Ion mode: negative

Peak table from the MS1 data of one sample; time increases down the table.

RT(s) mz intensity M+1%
927 396.267 2.8e1 -
927 326.192 1.8e1 -
927 102.933 1.7e1 -
927 169.878 1.6e1 -
927 688.508 1.2e1 -
928 145.928 2.2e1 -
928 215.853 1.3e1 -
928 742.490 4.3e1 -
928 925.234 3.2e1 -
928 183.866 1.6e1 -
929 531.122 8.4e0 -
930 465.344 4.2e1 -
930 686.488 4.1e1 -
930 102.939 2.6e1 -
930 641.434 2.8e1 -
930 358.725 1.3e1 -
931 683.525 3.6e1 -
931 682.462 2.9e1 -
931 276.785 2.4e1 -
931 201.858 2.8e1 -
932 217.861 2.1e1 -
932 682.443 2.1e1 -
932 713.520 2.8e1 -
932 197.862 2.4e1 -
932 396.274 1.8e1 -
932 967.835 1.6e1 -
932 901.673 1.6e1 -
933 190.862 1.8e1 -
933 451.333 4.6e1 -
933 712.496 2.5e1 -
933 789.217 1.3e1 -
934 274.796 4.4e1 -
934 293.182 3.5e1 -
934 1119.851 3.0e1 -
934 283.785 1.7e1 -
934 172.871 1.5e1 -
934 742.479 3.1e1 -
934 141.931 1.3e1 -
935 184.867 3.4e1 -
935 569.408 2.3e1 -
936 201.863 3.8e1 -
936 980.778 2.0e1 -
936 466.342 1.5e1 -
936 263.173 1.1e1 -
936 683.512 4.9e1 -
936 134.902 2.2e1 -
937 681.448 5.7e1 -
937 805.609 3.7e1 -
937 925.222 2.6e1 -
937 374.716 2.5e1 -
937 299.787 2.4e1 -
937 629.453 1.7e1 -
937 1001.282 1.5e1 -
937 275.793 1.2e1 -
937 216.856 5.5e1 -
937 395.257 3.5e1 -
937 1105.852 3.5e1 -
937 198.871 2.1e1 -
937 136.895 9.1e0 -
938 485.293 3.9e1 -
938 376.716 1.6e1 -
938 815.513 2.6e1 -
939 967.808 2.7e1 -
939 915.679 2.3e1 -
939 145.926 1.4e1 -
939 871.677 1.1e1 -
939 325.190 3.8e1 -
939 134.897 2.4e1 -
939 1133.860 1.8e1 -
940 925.238 3.2e1 -
940 176.863 1.3e1 -
940 682.474 3.1e1 -
940 698.503 2.5e1 -
941 1106.868 3.8e1 -
941 283.787 2.7e1 -
941 202.868 1.3e1 -
941 189.857 1.2e1 -
942 1105.878 3.6e1 -
942 713.527 1.9e1 -
942 759.603 1.9e1 -
942 476.187 1.3e1 -
943 216.861 5.1e1 -
943 141.927 1.3e1 -
944 683.507 5.2e1 -
944 125.932 4.7e1 -
944 272.792 3.1e1 -
944 437.351 2.9e1 -
944 283.784 2.0e1 -
944 981.808 1.4e1 -
944 190.861 1.1e1 -
945 681.460 5.7e1 -
945 184.865 3.3e1 -
945 465.336 4.9e1 -
945 274.791 3.1e1 -
945 127.935 9.1e0 -
946 684.513 3.4e1 -
946 118.931 2.8e1 -
946 714.189 1.9e1 -
946 967.789 3.5e1 -
947 114.937 4.7e1 -
